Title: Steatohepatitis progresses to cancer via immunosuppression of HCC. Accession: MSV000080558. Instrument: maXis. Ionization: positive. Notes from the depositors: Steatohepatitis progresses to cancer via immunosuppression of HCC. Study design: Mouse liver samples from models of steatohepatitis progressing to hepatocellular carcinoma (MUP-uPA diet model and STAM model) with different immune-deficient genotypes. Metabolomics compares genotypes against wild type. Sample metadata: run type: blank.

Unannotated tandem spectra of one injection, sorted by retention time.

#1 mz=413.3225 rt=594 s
m/z | Relative
:-: | :-:
141.023 | 6
220.930 | 6
222.017 | 10
248.147 | 13
253.941 | 5
267.032 | 7
287.156 | 6
296.989 | 6
309.103 | 13
311.190 | 5
317.836 | 9
319.198 | 6
337.177 | 12
337.213 | 23
353.143 | 7
371.263 | 22
380.740 | 11
395.165 | 10
396.256 | 8
411.107 | 7
411.151 | 8
411.256 | 7
411.323 | 12
413.323 | 100

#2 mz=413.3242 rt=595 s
m/z | Relative
:-: | :-:
163.009 | 9
168.064 | 5
181.024 | 5
187.938 | 7
198.967 | 6
204.895 | 7
210.903 | 5
234.077 | 5
245.102 | 4
247.082 | 5
271.151 | 6
279.121 | 8
311.186 | 5
313.152 | 5
314.187 | 4
320.082 | 5
322.200 | 4
338.214 | 5
339.178 | 5
339.220 | 8
351.008 | 5
355.222 | 5
356.223 | 4
359.314 | 4
361.247 | 6
362.223 | 4
396.972 | 5
413.325 | 100

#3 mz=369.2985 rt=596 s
m/z | Relative
:-: | :-:
86.099 | 17
123.041 | 5
158.959 | 7
159.120 | 7
209.062 | 7
239.149 | 7
280.827 | 4
294.855 | 3
295.242 | 4
296.234 | 10
318.227 | 9
321.975 | 6
329.977 | 6
331.108 | 7
350.298 | 10
367.280 | 8
369.295 | 100

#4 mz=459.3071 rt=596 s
m/z | Relative
:-: | :-:
80.952 | 3
135.006 | 3
148.934 | 5
158.907 | 2
163.147 | 3
180.957 | 4
209.063 | 5
254.999 | 4
285.184 | 4
294.945 | 3
332.943 | 6
337.203 | 7
359.054 | 4
366.226 | 3
400.194 | 4
413.189 | 3
413.778 | 2
421.240 | 3
421.740 | 4
436.768 | 4
441.150 | 2
444.269 | 3
457.199 | 3
457.315 | 15
457.351 | 37
459.306 | 100

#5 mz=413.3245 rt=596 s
m/z | Relative
:-: | :-:
131.002 | 4
132.988 | 9
136.930 | 10
169.018 | 8
184.878 | 10
192.884 | 11
232.946 | 7
253.116 | 7
264.290 | 9
281.109 | 9
289.086 | 9
310.035 | 5
310.955 | 6
319.192 | 19
322.975 | 7
337.232 | 7
338.216 | 12
339.224 | 11
340.227 | 6
357.233 | 16
359.219 | 11
371.263 | 7
371.772 | 11
377.067 | 5
380.286 | 9
381.274 | 11
387.986 | 4
413.324 | 100

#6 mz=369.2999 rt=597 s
m/z | Relative
:-: | :-:
138.056 | 9
152.119 | 4
164.898 | 5
175.039 | 7
176.943 | 6
216.919 | 7
266.162 | 6
310.991 | 5
347.095 | 6
349.311 | 5
364.250 | 4
366.945 | 4
367.207 | 9
367.314 | 5
369.296 | 100

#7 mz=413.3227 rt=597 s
m/z | Relative
:-: | :-:
132.996 | 8
194.974 | 9
216.980 | 10
229.038 | 6
271.090 | 7
289.149 | 4
314.967 | 6
319.200 | 10
321.870 | 5
327.257 | 9
327.951 | 12
329.207 | 5
335.193 | 9
337.171 | 11
338.196 | 8
339.208 | 8
342.222 | 9
347.038 | 5
356.212 | 6
363.242 | 11
365.095 | 8
366.224 | 5
370.886 | 8
371.240 | 9
377.968 | 5
406.989 | 7
411.317 | 11
413.323 | 100

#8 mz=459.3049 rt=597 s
m/z | Relative
:-: | :-:
206.926 | 3
241.088 | 4
274.866 | 3
317.038 | 6
319.186 | 4
339.221 | 6
341.204 | 3
355.233 | 6
367.189 | 2
374.662 | 5
381.323 | 3
383.060 | 2
384.002 | 4
398.289 | 3
399.186 | 3
406.801 | 3
411.014 | 5
411.283 | 4
413.218 | 2
421.231 | 2
423.203 | 2
423.238 | 2
435.829 | 3
440.037 | 2
442.985 | 3
457.315 | 13
457.344 | 17
459.311 | 100

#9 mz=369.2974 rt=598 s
m/z | Relative
:-: | :-:
109.097 | 7
111.117 | 6
123.039 | 7
174.986 | 7
182.091 | 6
201.169 | 8
207.017 | 5
207.205 | 7
233.001 | 7
254.822 | 4
264.032 | 6
278.084 | 7
299.083 | 11
308.884 | 3
325.198 | 5
326.160 | 6
326.892 | 4
339.221 | 15
343.218 | 8
344.936 | 7
354.214 | 9
357.236 | 7
367.169 | 5
367.206 | 10
367.275 | 3
369.299 | 100

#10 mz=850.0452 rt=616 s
m/z | Relative
:-: | :-:
138.057 | 17
146.979 | 8
202.125 | 7
217.081 | 8
228.992 | 12
243.938 | 9
271.163 | 8
275.966 | 10
383.167 | 7
386.179 | 9
389.265 | 10
432.940 | 8
462.204 | 10
609.272 | 9
666.457 | 7
671.499 | 7
675.952 | 8
676.010 | 9
704.031 | 8
717.460 | 7
726.339 | 9
760.449 | 7
760.793 | 9
807.997 | 100
809.001 | 17
843.467 | 7
848.397 | 7
850.046 | 32

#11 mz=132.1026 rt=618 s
m/z | Relative
:-: | :-:
86.098 | 100
87.103 | 14
97.012 | 9
112.023 | 6
132.104 | 76

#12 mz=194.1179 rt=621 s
m/z | Relative
:-: | :-:
110.950 | 6
134.976 | 5
135.045 | 20
136.047 | 8
138.966 | 6
151.113 | 6
170.954 | 9
181.098 | 7
188.923 | 6
194.121 | 100

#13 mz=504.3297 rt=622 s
m/z | Relative
:-: | :-:
132.101 | 4
162.996 | 4
163.089 | 6
174.037 | 4
184.889 | 5
190.123 | 7
195.031 | 6
208.134 | 5
236.123 | 4
252.886 | 5
332.189 | 7
357.240 | 4
365.104 | 6
390.186 | 6
392.206 | 9
393.998 | 4
399.263 | 7
415.192 | 4
432.869 | 4
444.254 | 4
444.303 | 13
460.169 | 4
463.179 | 9
488.425 | 5
501.396 | 5
502.306 | 5
502.366 | 4
504.331 | 100

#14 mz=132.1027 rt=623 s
m/z | Relative
:-: | :-:
86.099 | 100
98.974 | 5
112.018 | 4
132.104 | 99

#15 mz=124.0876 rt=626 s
m/z | Relative
:-: | :-:
116.971 | 5
124.087 | 100

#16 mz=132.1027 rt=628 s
m/z | Relative
:-: | :-:
86.099 | 100
111.021 | 11
120.027 | 11
132.104 | 64

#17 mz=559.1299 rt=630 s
m/z | Relative
:-: | :-:
158.965 | 6
225.040 | 8
225.073 | 10
226.037 | 5
241.093 | 5
252.268 | 5
256.135 | 5
257.301 | 8
268.992 | 5
284.058 | 6
287.008 | 6
299.063 | 5
300.068 | 10
302.058 | 5
303.162 | 5
349.907 | 5
355.077 | 6
371.103 | 8
372.108 | 6
373.071 | 5
373.101 | 8
385.314 | 6
410.748 | 7
449.284 | 5
469.319 | 6
511.142 | 6
515.072 | 5
559.130 | 100

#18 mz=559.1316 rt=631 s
m/z | Relative
:-: | :-:
137.129 | 5
157.986 | 6
169.048 | 8
223.962 | 7
224.065 | 7
225.060 | 21
226.040 | 9
268.995 | 5
285.005 | 8
300.057 | 5
301.060 | 12
323.056 | 5
337.982 | 6
356.063 | 9
357.065 | 9
358.052 | 6
360.065 | 6
361.308 | 6
372.104 | 10
373.097 | 12
374.104 | 12
374.911 | 5
386.190 | 6
501.847 | 5
542.223 | 6
545.482 | 7
549.763 | 5
559.130 | 100

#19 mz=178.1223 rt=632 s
m/z | Relative
:-: | :-:
91.055 | 9
135.108 | 8
153.939 | 7
155.932 | 7
166.977 | 7
178.125 | 100

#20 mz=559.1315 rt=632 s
m/z | Relative
:-: | :-:
82.947 | 4
146.918 | 5
152.974 | 5
161.071 | 6
198.969 | 6
212.839 | 4
223.064 | 5
224.065 | 4
229.066 | 5
280.000 | 4
281.058 | 4
283.248 | 4
299.062 | 4
327.228 | 6
357.074 | 7
362.266 | 5
373.096 | 12
374.096 | 7
375.091 | 4
415.801 | 8
418.748 | 5
462.147 | 7
487.391 | 6
503.174 | 7
509.977 | 5
510.725 | 4
551.202 | 5
559.130 | 100

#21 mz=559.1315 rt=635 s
m/z | Relative
:-: | :-:
86.875 | 12
123.118 | 11
177.111 | 11
186.055 | 13
194.090 | 16
223.060 | 13
223.088 | 11
227.044 | 10
227.102 | 12
282.030 | 11
284.028 | 11
301.057 | 13
318.172 | 10
325.202 | 11
337.204 | 11
343.776 | 12
346.790 | 10
357.049 | 13
363.328 | 10
373.099 | 27
374.099 | 16
418.293 | 24
458.024 | 10
485.011 | 14
511.153 | 14
522.151 | 14
550.578 | 11
559.129 | 100

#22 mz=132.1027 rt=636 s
m/z | Relative
:-: | :-:
85.995 | 5
86.098 | 100
87.102 | 5
132.103 | 73

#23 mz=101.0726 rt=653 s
m/z | Relative
:-: | :-:
98.009 | 51
101.073 | 100

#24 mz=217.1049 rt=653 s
m/z | Relative
:-: | :-:
133.929 | 9
151.146 | 6
156.894 | 5
174.948 | 5
176.957 | 8
192.969 | 12
195.144 | 22
198.129 | 10
217.104 | 100

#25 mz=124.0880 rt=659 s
m/z | Relative
:-: | :-:
122.875 | 2
123.055 | 14
123.093 | 31
123.122 | 5
124.008 | 5
124.041 | 66
124.088 | 100

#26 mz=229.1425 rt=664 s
m/z | Relative
:-: | :-:
112.049 | 12
145.958 | 8
153.142 | 7
157.142 | 9
163.959 | 6
184.886 | 6
186.033 | 6
186.977 | 8
189.117 | 10
190.098 | 5
206.003 | 9
216.098 | 5
222.970 | 8
229.139 | 100

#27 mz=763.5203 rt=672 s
m/z | Relative
:-: | :-:
101.072 | 100
102.076 | 8
124.989 | 6
184.074 | 59
185.079 | 9
194.061 | 4
445.371 | 5
495.230 | 5
630.383 | 5
760.514 | 4
760.582 | 19
761.589 | 12
763.524 | 10

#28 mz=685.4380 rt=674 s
m/z | Relative
:-: | :-:
124.043 | 1
141.015 | 1
175.137 | 2
184.075 | 1
200.032 | 2
209.958 | 1
273.096 | 1
291.225 | 1
304.808 | 1
331.227 | 1
357.195 | 1
358.204 | 1
389.267 | 1
408.288 | 1
412.979 | 1
440.189 | 1
522.181 | 1
535.853 | 1
548.844 | 1
598.899 | 1
620.021 | 1
629.360 | 1
656.107 | 1
666.459 | 1
667.596 | 1
682.896 | 1
683.768 | 1
685.434 | 100

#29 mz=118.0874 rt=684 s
m/z | Relative
:-: | :-:
76.934 | 16
118.086 | 100

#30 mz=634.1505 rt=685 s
m/z | Relative
:-: | :-:
169.030 | 7
188.980 | 6
196.067 | 7
223.064 | 9
224.063 | 8
241.073 | 10
267.142 | 10
270.990 | 6
277.137 | 6
293.167 | 7
299.063 | 10
300.152 | 6
301.056 | 12
343.006 | 7
357.060 | 8
359.067 | 8
361.027 | 7
362.029 | 6
367.189 | 6
372.118 | 11
374.085 | 9
375.083 | 8
419.747 | 8
432.089 | 7
630.392 | 7
631.385 | 8
632.419 | 29
634.150 | 100

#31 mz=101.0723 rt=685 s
m/z | Relative
:-: | :-:
99.011 | 9
101.073 | 100

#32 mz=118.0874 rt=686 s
m/z | Relative
:-: | :-:
76.041 | 5
94.948 | 6
101.062 | 5
103.071 | 6
118.088 | 100

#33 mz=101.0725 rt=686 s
m/z | Relative
:-: | :-:
89.003 | 7
98.016 | 11
101.072 | 100

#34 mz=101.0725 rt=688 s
m/z | Relative
:-: | :-:
88.026 | 6
89.007 | 4
98.011 | 5
101.071 | 100

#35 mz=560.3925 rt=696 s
m/z | Relative
:-: | :-:
104.102 | 3
126.980 | 3
127.149 | 3
182.124 | 3
207.961 | 2
218.118 | 6
221.083 | 3
272.823 | 5
290.945 | 3
298.025 | 4
334.126 | 3
351.727 | 3
388.254 | 5
399.226 | 4
448.268 | 4
449.276 | 3
452.653 | 3
478.320 | 4
500.377 | 11
500.528 | 3
515.664 | 3
537.885 | 3
548.042 | 3
557.328 | 9
557.382 | 3
557.450 | 3
558.385 | 16
560.391 | 100

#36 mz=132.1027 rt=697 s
m/z | Relative
:-: | :-:
86.098 | 100
87.100 | 6
111.023 | 6
115.965 | 6
120.025 | 6
132.103 | 59

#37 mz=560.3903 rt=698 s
m/z | Relative
:-: | :-:
182.087 | 3
190.120 | 4
216.087 | 2
222.219 | 3
233.170 | 2
235.995 | 2
236.133 | 2
236.992 | 2
252.078 | 3
254.139 | 5
289.178 | 2
304.163 | 3
305.164 | 2
388.242 | 9
418.283 | 2
448.254 | 2
455.109 | 2
458.088 | 3
485.678 | 3
499.363 | 2
500.372 | 8
501.341 | 2
501.376 | 4
503.333 | 2
557.476 | 3
558.373 | 20
558.437 | 3
560.395 | 100

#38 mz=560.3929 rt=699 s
m/z | Relative
:-: | :-:
154.095 | 3
162.136 | 3
163.109 | 2
175.995 | 3
217.102 | 2
226.143 | 2
236.134 | 3
250.934 | 2
254.147 | 3
269.220 | 2
305.170 | 2
339.725 | 2
343.765 | 3
386.219 | 2
389.234 | 2
399.029 | 2
407.225 | 3
419.267 | 2
448.264 | 4
449.272 | 2
450.272 | 2
495.180 | 2
500.377 | 7
546.530 | 2
557.443 | 7
558.374 | 7
558.444 | 3
560.389 | 100

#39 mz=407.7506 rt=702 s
m/z | Relative
:-: | :-:
81.073 | 30
83.086 | 28
128.983 | 27
135.044 | 25
140.975 | 23
153.158 | 33
155.038 | 23
156.999 | 39
169.019 | 26
174.987 | 28
181.022 | 33
182.997 | 30
184.890 | 23
184.986 | 72
185.870 | 23
199.002 | 37
201.021 | 25
227.057 | 39
301.106 | 29
334.174 | 51
336.829 | 23
337.162 | 91
338.173 | 65
339.161 | 100
343.219 | 29
349.192 | 26
363.163 | 38
406.213 | 23

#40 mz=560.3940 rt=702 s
m/z | Relative
:-: | :-:
141.981 | 5
165.122 | 10
167.029 | 4
206.117 | 8
234.111 | 6
236.135 | 6
252.113 | 7
254.136 | 4
255.135 | 5
280.154 | 7
315.672 | 7
336.135 | 10
339.243 | 5
388.247 | 5
392.294 | 5
413.265 | 8
448.264 | 11
498.357 | 4
500.365 | 7
501.172 | 6
504.696 | 5
506.298 | 4
518.915 | 5
538.497 | 7
557.402 | 4
557.441 | 10
558.435 | 16
560.389 | 100

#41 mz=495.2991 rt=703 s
m/z | Relative
:-: | :-:
149.133 | 3
184.074 | 4
213.042 | 3
229.173 | 4
233.896 | 3
265.264 | 4
267.267 | 2
270.306 | 4
320.868 | 4
322.953 | 4
327.659 | 4
339.329 | 3
348.864 | 3
353.259 | 3
360.138 | 3
362.200 | 3
373.961 | 3
378.828 | 3
379.289 | 2
404.753 | 3
452.311 | 3
452.412 | 2
477.288 | 3
492.232 | 3
493.010 | 3
493.145 | 3
493.317 | 5
495.300 | 100

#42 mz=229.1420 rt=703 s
m/z | Relative
:-: | :-:
107.060 | 12
145.952 | 13
146.954 | 6
163.962 | 15
176.979 | 9
184.892 | 16
186.980 | 10
229.139 | 100

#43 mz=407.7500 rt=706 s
m/z | Relative
:-: | :-:
124.994 | 20
137.138 | 35
153.018 | 20
153.999 | 20
164.993 | 23
169.976 | 34
173.143 | 28
184.075 | 96
191.006 | 32
200.976 | 22
205.011 | 30
218.939 | 25
227.038 | 26
246.947 | 23
259.990 | 21
269.011 | 19
269.081 | 22
272.028 | 28
335.134 | 32
336.924 | 22
337.171 | 100
338.165 | 32
339.164 | 23
339.813 | 23
359.190 | 24
359.703 | 42
363.095 | 22
370.408 | 31

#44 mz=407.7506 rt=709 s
m/z | Relative
:-: | :-:
83.087 | 20
86.098 | 17
124.998 | 16
162.982 | 17
163.017 | 37
167.032 | 17
174.989 | 16
184.071 | 81
185.013 | 43
189.006 | 49
193.056 | 27
197.042 | 28
200.000 | 17
202.998 | 39
215.014 | 18
215.973 | 20
239.063 | 26
241.099 | 16
265.099 | 18
293.103 | 20
324.159 | 22
334.961 | 19
335.151 | 21
337.165 | 100
338.167 | 49
339.162 | 82
389.230 | 20
407.752 | 55

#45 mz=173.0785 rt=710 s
m/z | Relative
:-: | :-:
125.039 | 15
130.058 | 24
145.106 | 10
157.093 | 5
173.080 | 100

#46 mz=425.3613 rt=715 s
m/z | Relative
:-: | :-:
84.079 | 5
142.935 | 5
157.058 | 4
159.044 | 6
174.990 | 4
184.894 | 9
202.022 | 3
219.023 | 4
235.040 | 4
284.810 | 4
285.819 | 4
306.209 | 4
331.211 | 4
338.183 | 3
339.169 | 3
356.997 | 4
379.811 | 5
418.670 | 4
419.968 | 7
423.340 | 5
423.441 | 5
425.359 | 100

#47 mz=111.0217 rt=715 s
m/z | Relative
:-: | :-:
79.002 | 33
88.007 | 100
89.005 | 59
97.015 | 99
100.014 | 27
106.018 | 83
107.857 | 19
109.017 | 46
111.022 | 37

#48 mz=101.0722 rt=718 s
m/z | Relative
:-: | :-:
100.083 | 11
100.512 | 4
101.073 | 100
101.104 | 3

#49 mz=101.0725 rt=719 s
m/z | Relative
:-: | :-:
81.085 | 3
89.004 | 7
94.951 | 6
101.072 | 100

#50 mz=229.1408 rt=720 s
m/z | Relative
:-: | :-:
145.958 | 5
146.957 | 9
170.122 | 8
182.984 | 10
184.886 | 6
229.138 | 100

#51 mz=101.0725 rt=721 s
m/z | Relative
:-: | :-:
80.000 | 7
101.072 | 100
